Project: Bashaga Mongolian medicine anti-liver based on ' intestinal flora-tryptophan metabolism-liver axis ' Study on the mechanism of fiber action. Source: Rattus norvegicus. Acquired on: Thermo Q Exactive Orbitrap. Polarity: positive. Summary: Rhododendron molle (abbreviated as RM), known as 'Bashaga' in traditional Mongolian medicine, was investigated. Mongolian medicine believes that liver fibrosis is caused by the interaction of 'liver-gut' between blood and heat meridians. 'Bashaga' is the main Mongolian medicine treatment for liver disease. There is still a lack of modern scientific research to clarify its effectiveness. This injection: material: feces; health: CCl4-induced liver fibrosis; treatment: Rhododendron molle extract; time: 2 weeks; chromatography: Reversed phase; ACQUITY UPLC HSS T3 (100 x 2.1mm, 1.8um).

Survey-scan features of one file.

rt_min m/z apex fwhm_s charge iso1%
4.62 277.675 1.9e6 13 2 47
4.62 274.156 1.7e6 11 - -
4.62 377.196 1.6e6 11 - -
4.62 445.256 1.6e6 11 - -
4.62 247.169 1.6e6 11 - -
4.62 145.101 1.5e6 11 - -
4.62 327.268 1.4e6 11 - -
4.62 133.101 1.3e6 26 - -
4.62 207.138 1.3e6 11 - -
4.62 289.216 1.2e6 9 - -
4.62 213.164 1.2e6 11 - -
4.62 351.253 1.2e6 11 - -
4.62 461.326 1.1e6 36 - -
4.62 175.148 1.1e6 28 - -
4.62 453.300 1.1e6 47 - -
4.62 247.140 1.1e6 13 - -
4.62 309.257 1.0e6 11 - -
4.62 193.122 9.6e5 11 - -
4.62 381.279 9.5e5 13 - -
4.62 241.195 9.5e5 11 - -
4.62 131.086 9.4e5 13 - -
4.62 273.137 9.1e5 11 - -
4.62 325.252 9.1e5 8 - -
4.62 199.148 9.0e5 13 - -
4.62 119.086 8.8e5 26 - -
4.62 195.138 8.8e5 11 - -
4.62 504.241 8.1e5 13 - -
4.62 315.232 7.8e5 64 - -
4.62 503.299 7.8e5 26 - -
4.62 135.117 7.8e5 24 - -
4.62 446.258 7.8e5 11 - -
4.62 149.133 7.7e5 28 - -
4.62 185.133 7.4e5 11 - -
4.62 227.179 6.9e5 6 - -
4.62 399.289 6.8e5 11 - -
4.62 233.154 6.7e5 15 - -
4.62 259.169 6.6e5 11 - -
4.62 549.376 6.4e5 49 - -
4.62 201.164 6.4e5 15 - -
4.62 165.127 6.3e5 17 - -
4.62 485.289 6.0e5 30 - -
4.62 545.345 6.0e5 60 - -
4.62 517.314 6.0e5 32 - -
4.62 519.332 6.0e5 28 - -
4.62 261.185 5.9e5 21 - -
4.62 464.218 5.8e5 15 - -
4.62 191.143 5.5e5 30 - -
4.62 477.282 5.3e5 15 - -
4.62 513.318 5.3e5 15 - -
4.62 171.117 5.2e5 11 - -
4.62 459.273 5.2e5 19 - -
4.62 561.340 5.2e5 62 - -
4.62 412.236 5.1e5 13 - -
4.62 395.241 5.0e5 69 - -
4.62 501.283 4.9e5 24 - -
4.62 157.101 4.8e5 17 - -
4.62 109.102 4.8e5 30 - -
4.62 325.200 4.8e5 15 - -
4.62 295.205 4.5e5 13 - -
4.62 231.174 4.1e5 32 - -
4.62 175.112 4.0e5 26 - -
4.62 179.143 4.0e5 13 - -
4.62 427.246 3.9e5 17 - -
4.62 511.303 3.8e5 11 - -
4.62 117.070 3.7e5 13 - -
4.62 375.215 3.6e5 24 - -
4.62 502.323 3.6e5 43 - -
4.65 285.290 2.5e6 8 - -
4.65 443.315 2.4e6 13 1 35
4.65 471.311 2.3e6 28 - -
4.65 429.118 1.9e6 6 - -
4.65 467.316 1.6e6 17 1 32
4.65 246.121 1.5e6 11 - -
4.65 425.305 1.4e6 39 1 29
4.65 550.245 1.3e6 11 - -
4.65 484.363 1.3e6 8 - -
4.65 329.211 1.3e6 13 - -
4.65 299.128 1.2e6 8 - -
4.65 499.340 1.1e6 19 - -
4.65 273.185 1.1e6 11 - -
4.65 242.248 1.1e6 8 - -
4.65 277.143 1.1e6 8 - -
4.65 306.178 1.0e6 11 - -
4.65 475.305 9.6e5 28 - -
4.65 547.360 9.6e5 67 - -
4.65 365.232 8.7e5 13 - -
4.65 534.274 7.6e5 13 - -
4.65 234.613 7.1e5 11 - -
4.65 301.216 6.5e5 32 - -
4.65 499.304 6.2e5 30 - -
4.65 439.285 5.9e5 41 - -
4.65 255.127 5.6e5 11 - -
4.65 273.221 5.6e5 17 - -
4.65 299.200 5.5e5 32 - -
4.65 256.146 5.4e5 34 - -
4.65 419.241 5.3e5 26 - -
4.65 455.279 4.6e5 47 - -
4.65 105.070 4.3e5 19 - -
4.65 549.341 4.0e5 43 - -
4.69 503.336 2.5e6 11 1 40
